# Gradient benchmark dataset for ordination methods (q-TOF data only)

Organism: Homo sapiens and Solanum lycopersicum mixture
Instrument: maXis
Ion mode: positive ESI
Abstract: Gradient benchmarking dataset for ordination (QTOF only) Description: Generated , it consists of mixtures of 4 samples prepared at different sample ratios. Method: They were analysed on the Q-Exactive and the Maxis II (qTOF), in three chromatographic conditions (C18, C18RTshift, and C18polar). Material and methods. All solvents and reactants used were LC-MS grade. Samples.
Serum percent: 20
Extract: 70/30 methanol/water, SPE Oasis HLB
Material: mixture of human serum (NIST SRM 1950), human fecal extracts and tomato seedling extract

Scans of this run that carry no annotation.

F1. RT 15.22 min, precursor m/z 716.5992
**strong** 323.2753 341.2857 416.3164
**medium** 149.1311 158.0814 195.1378 252.1642 265.2551 324.2770 334.2454 342.2848 357.2771 359.2946 417.3155

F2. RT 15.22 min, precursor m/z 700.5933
**strong** 264.2680
**medium** 252.2710 265.2726 282.2801 520.5030
**weak** 184.0703 253.2747 256.2627 266.2735 283.2820 502.4964 521.5138 573.4844 682.5550

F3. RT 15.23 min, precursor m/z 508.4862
**strong** 224.2400 236.2363
**medium** 237.2430 255.2540 256.2635

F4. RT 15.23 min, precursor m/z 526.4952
**strong** 236.2378
**medium** 224.2370 237.2395 254.2479
**weak** 123.1165 190.9026 225.2411 478.4647

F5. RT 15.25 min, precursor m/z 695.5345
**strong** 321.2389
**medium** 123.1173 158.0784 175.1339 190.9050 264.2648 311.2631 322.2401 341.2887 401.2630 416.3126

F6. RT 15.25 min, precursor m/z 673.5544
**strong** 299.2578 357.2799
**medium** 141.1264 151.1131 207.1392 215.1778 245.2239 247.1716 253.2513 263.2340 300.2613 311.2783 339.2699 358.2798

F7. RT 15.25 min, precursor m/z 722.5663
**strong** 134.9833 148.9946 573.4888 595.4709
**medium** 151.1133 165.0863 183.0412 199.1522 238.1859 418.3332 539.5173 591.4473 592.4365 597.4809

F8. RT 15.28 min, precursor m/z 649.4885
**strong** 403.2600 421.2662 562.4521 563.4553 631.4706 647.4568
**medium** 128.0334 215.1398 347.2351 421.2129 544.4404

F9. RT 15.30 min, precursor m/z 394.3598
**strong** 134.0968 322.2529
**medium** 109.0998 135.0989 323.2646

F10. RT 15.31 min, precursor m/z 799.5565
**strong** 519.2969 520.2939 521.3049
**medium** 184.0711 203.0551 255.2143 335.2577 364.2544 487.3203 522.3090 796.5628 797.5598

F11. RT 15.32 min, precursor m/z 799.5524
**strong** 519.2928 521.3079
**medium** 97.0295 127.0385 135.1190 184.0731 243.0795 335.2591 337.2794 520.3049 522.3130 797.5574
**weak** 301.2096 631.5162

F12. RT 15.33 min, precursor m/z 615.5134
**strong** 109.0983 119.0860 123.1166 131.0857 135.1180 147.1155 159.1171 187.1495 259.2041 261.2199 335.2605 337.2744 597.4897 598.4886

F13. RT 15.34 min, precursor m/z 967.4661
**strong** 799.5327 800.5339
**medium** 520.2863 799.4391 801.5438
**weak** 145.0441 519.3040

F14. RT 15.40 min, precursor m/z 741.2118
**strong** 167.0547 299.0619 359.0286
**medium** 149.0440 225.0453 239.0939 281.0500 285.0126 300.0627 301.0557 344.9801 355.0713 360.0322 415.0370

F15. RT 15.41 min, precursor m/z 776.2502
**strong** 223.0627 299.0612 355.0695 356.0701 359.0290
**medium** 167.0543 225.0432 285.0099 300.0616 357.0664 360.0294 371.1004 373.0819 429.0883

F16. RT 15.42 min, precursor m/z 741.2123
**strong** 167.0552 299.0607 359.0287
**medium** 149.0441 225.0426 239.0945 281.0516 285.0105 300.0625 301.0601 344.9786 355.0721 360.0304 415.0371

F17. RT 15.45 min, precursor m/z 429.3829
**strong** 165.0910 191.1065
**medium** 135.0805 137.0956 149.0941 163.1116 166.0937 175.1097 176.0821 177.0898 201.1311 205.1218 219.1376 233.1542

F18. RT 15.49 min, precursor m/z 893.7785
**strong** 165.0904 429.3733 430.3760
**medium** 149.0970 163.1108 166.0955 175.1121 429.2942 431.3848
**weak** 107.0913 191.1071 219.1424 233.1570 247.1707

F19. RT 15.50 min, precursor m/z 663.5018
**strong** 663.4942
**medium** 147.0780 421.2669 495.2694 551.3330 576.4578 577.4590
**weak** 109.1009 117.0880 284.8038 530.4662 645.4708 661.5011

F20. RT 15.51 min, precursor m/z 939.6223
**strong** 451.7260 659.3577 683.3621 684.3622 777.5507

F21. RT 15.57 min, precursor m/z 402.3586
**strong** 137.0587 138.0659 177.0904
**medium** 108.0553 121.0658 136.0513 150.0672 163.0769 178.0941 192.1145
**weak** 109.0626 149.0970 151.0767 164.0841

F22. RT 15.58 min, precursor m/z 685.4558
**strong** 135.1157 261.2242 313.2696 573.4902 574.4952 575.5010 576.5083 683.5397
**medium** 109.1030 112.9946 123.1147 149.1245 169.0286 335.2613

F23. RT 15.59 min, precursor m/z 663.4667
**strong** 439.2022 495.2662 496.2682 551.3303
**medium** 383.1408 440.2047 497.2764 552.3307 607.3943 608.3874
**weak** 421.2612 439.1442 495.1958 496.2194

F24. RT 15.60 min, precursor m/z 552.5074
**strong** 262.2517
**medium** 123.1150 233.2251 250.2554 263.2575 280.2681 281.2650 550.6198
**weak** 109.1010 151.1109 219.2184 251.2559 254.2461 504.4740

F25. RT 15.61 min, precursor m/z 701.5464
**strong** 401.2669 402.2681
**medium** 256.2635 266.2799 284.2965 323.2540 418.2693 522.5253 523.5301 573.4924 574.5070 575.5036 641.5048 699.5000

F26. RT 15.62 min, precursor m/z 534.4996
**strong** 262.2488 282.2806
**medium** 225.0442 263.2531 280.2648 281.2990 283.2867 299.2940 532.3367
**weak** 531.3866

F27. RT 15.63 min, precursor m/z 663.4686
**strong** 439.2037 495.2658 551.3277
**medium** 383.1409 440.2069 496.2686 497.2722 552.3320 576.4600 607.3903 608.3953
**weak** 421.2667 553.3337 645.4821

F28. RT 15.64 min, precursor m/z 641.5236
**strong** 145.0611 237.2214 266.2476 294.2422
**medium** 106.0479 163.0700 237.1846 238.2269 267.2502 295.2456 312.2528 381.2729 382.2814 399.2853

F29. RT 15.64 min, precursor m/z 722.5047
**strong** 495.2673 551.3289 552.3318 607.3914 663.4526 685.4352
**medium** 439.2018 440.2074 496.2718 553.3409 608.3913 609.3931 664.4595
**weak** 665.4592

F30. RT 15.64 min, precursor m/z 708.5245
**strong** 495.2666 551.3270 607.3889 608.3912 663.4471
**medium** 134.9816 439.2029 440.2129 496.2717 552.3302 595.4764 597.4786 599.5085 664.4581

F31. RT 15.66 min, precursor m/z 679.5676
**strong** 113.0582 301.2537 302.2563 319.2639 495.2645 551.3264
**medium** 95.0473 147.1174 205.1609 219.2105 245.2264 496.2663 607.3912 663.4534

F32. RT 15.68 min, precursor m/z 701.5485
**strong** 401.2660
**medium** 323.2555 402.2702
**weak** 125.0178 403.2750 573.4932 599.5142

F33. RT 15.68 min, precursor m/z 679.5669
**strong** 301.2527 319.2652
**medium** 113.0587 135.1161 147.1165 159.1172 161.1309 219.2114 223.1706 302.2554 495.2634 496.2736 551.3287 607.3890

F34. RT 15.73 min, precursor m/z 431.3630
**strong** 165.0895 167.0689 177.0912
**medium** 149.0943 151.0767 163.1096 165.0540 187.1072 191.1043 192.1094 203.1037 205.1220 207.0999 219.1337

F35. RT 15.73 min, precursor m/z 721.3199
**strong** 495.2653 551.3288 553.3879 607.3920 663.4548
**medium** 439.2034 440.2109 496.2741 552.3314 554.3868 608.3936 664.4648
**weak** 383.1363 551.2420

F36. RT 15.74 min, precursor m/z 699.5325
**strong** 321.2405 401.2665 402.2695
**medium** 111.1167 135.1185 322.2351 417.2599 573.4789 597.4847 641.5091 642.5239
**weak** 155.0098 598.4963 697.5246

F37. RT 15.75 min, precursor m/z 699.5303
**strong** 321.2414 401.2670
**medium** 322.2437 402.2732 697.5176
**weak** 113.0601 125.0139 321.1862 403.2679 573.4867 575.5016 597.5011 598.4832 639.4971

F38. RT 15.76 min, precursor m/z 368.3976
**strong** 130.1562 312.3250
**medium** 138.1089 200.2057 256.2539 313.3263

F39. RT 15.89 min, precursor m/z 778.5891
**strong** 401.2668 775.5257
**medium** 99.0810 163.9154 232.1395 342.2811 356.0674 402.2711 403.2735 495.2612 496.2875 776.5457

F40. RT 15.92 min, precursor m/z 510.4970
**strong** 208.2044 236.2365 264.2687
**medium** 178.8523 196.2058 209.2095 224.2367 226.2137 252.2720 254.2483 256.2617 265.2708 282.2718 283.2722

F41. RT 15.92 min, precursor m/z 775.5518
**strong** 401.2677 497.3092 519.2947
**medium** 184.0754 355.0750 385.2646 498.3243 505.3274 520.2972 773.5680

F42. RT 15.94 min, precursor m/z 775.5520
**strong** 497.3092 498.3077 519.2894
**medium** 121.0988 184.0703 243.0782 261.2160 313.2773 331.2626 337.2679 401.2646 475.3258 499.3182 520.3052

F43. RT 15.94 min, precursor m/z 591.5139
**strong** 261.2219 313.2718 335.2563
**medium** 131.0849 149.1273 163.1100 187.1527 221.2277 243.2124 262.2232 314.2768 317.2499 336.2637 573.4916

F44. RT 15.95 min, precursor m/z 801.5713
**strong** 521.3087
**medium** 184.0684 185.0440 229.1123 297.1163 299.1312 499.3369 522.2413 522.3146

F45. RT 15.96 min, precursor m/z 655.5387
**strong** 145.0605 233.2273 251.2350 280.2645 281.2685 308.2581 395.2908
**medium** 106.0484 111.1162 163.0695 298.2779 309.2599 326.2650 413.3033

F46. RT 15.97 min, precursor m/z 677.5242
**strong** 435.2816 590.4788 591.4814
**medium** 128.0310 147.1117 175.1339 401.2617 436.2807 437.2679 572.4730 592.4623 659.4957 660.4960 675.4937

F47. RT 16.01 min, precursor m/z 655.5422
**strong** 145.0608 233.2255 251.2353 280.2637 281.2657 308.2573 326.2725
**medium** 106.0485 163.0739 298.2747 309.2607 395.2884 413.2985 414.2947

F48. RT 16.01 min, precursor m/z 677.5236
**strong** 435.2810 590.4806 659.4871
**medium** 128.0298 348.2545 373.2583 377.2607 421.2670 436.2865 572.4626 591.4858 592.4716 615.5243 660.4922

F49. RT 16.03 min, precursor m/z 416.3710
**strong** 150.0670 151.0747 191.1054
**medium** 119.0859 152.0801 177.0876 192.1125 205.1195
**weak** 123.0753 136.0380 137.0449 147.1040 163.0765 173.0903

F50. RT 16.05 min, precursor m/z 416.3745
**strong** 151.0748
**medium** 150.0670 152.0794 177.0923 191.1054
**weak** 107.0480 119.0859 122.0694 123.0754 135.0820 163.0746 164.0858 192.1092 205.1228

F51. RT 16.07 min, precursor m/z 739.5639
**strong** 461.2909 462.2911
**medium** 93.0646 176.1243 306.2740 337.2702 359.2367 367.3034 409.2830 423.2318 461.1914 637.5289 638.5156

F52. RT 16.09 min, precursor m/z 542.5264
**strong** 252.2685 270.2805 524.5043
**medium** 123.1161 240.2699 253.2717 256.2624 271.2831 272.2600 273.2657 284.2943 506.4922 525.5044 540.5310

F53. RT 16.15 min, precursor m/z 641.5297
**strong** 321.2381 323.2513 343.2587 365.2559 365.2846 366.2541 639.5067

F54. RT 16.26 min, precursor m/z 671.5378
**strong** 149.1328 277.2549 295.2635 309.2409 317.2488 321.2438 322.9970 377.2699 611.4875 615.4913 669.4933

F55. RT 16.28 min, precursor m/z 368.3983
**strong** 172.1704 237.1143

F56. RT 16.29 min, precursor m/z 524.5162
**strong** 264.2683
**medium** 252.2668 265.2712 282.2772 283.2804
**weak** 236.2379 278.2895 385.1473

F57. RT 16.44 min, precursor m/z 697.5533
**strong** 95.0789 159.1154 253.1722 335.2614 336.2648 573.5045 637.5231 694.5635 695.5132

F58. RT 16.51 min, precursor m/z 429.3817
**strong** 165.0904 191.1063
**medium** 107.0837 137.0993 149.0948 163.1113 164.0883 173.0943 177.0905 187.1104 192.1116 205.1195 219.1349 233.1555

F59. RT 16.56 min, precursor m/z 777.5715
**strong** 497.3051 498.3169 521.3121 522.3079
**medium** 313.2712

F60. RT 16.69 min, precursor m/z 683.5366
**strong** 321.2380 323.2502 401.2676 681.5082
**medium** 93.0686 113.0595 173.1366 303.2662 385.2712 402.2693 573.4854 573.5030 621.4943 625.5118
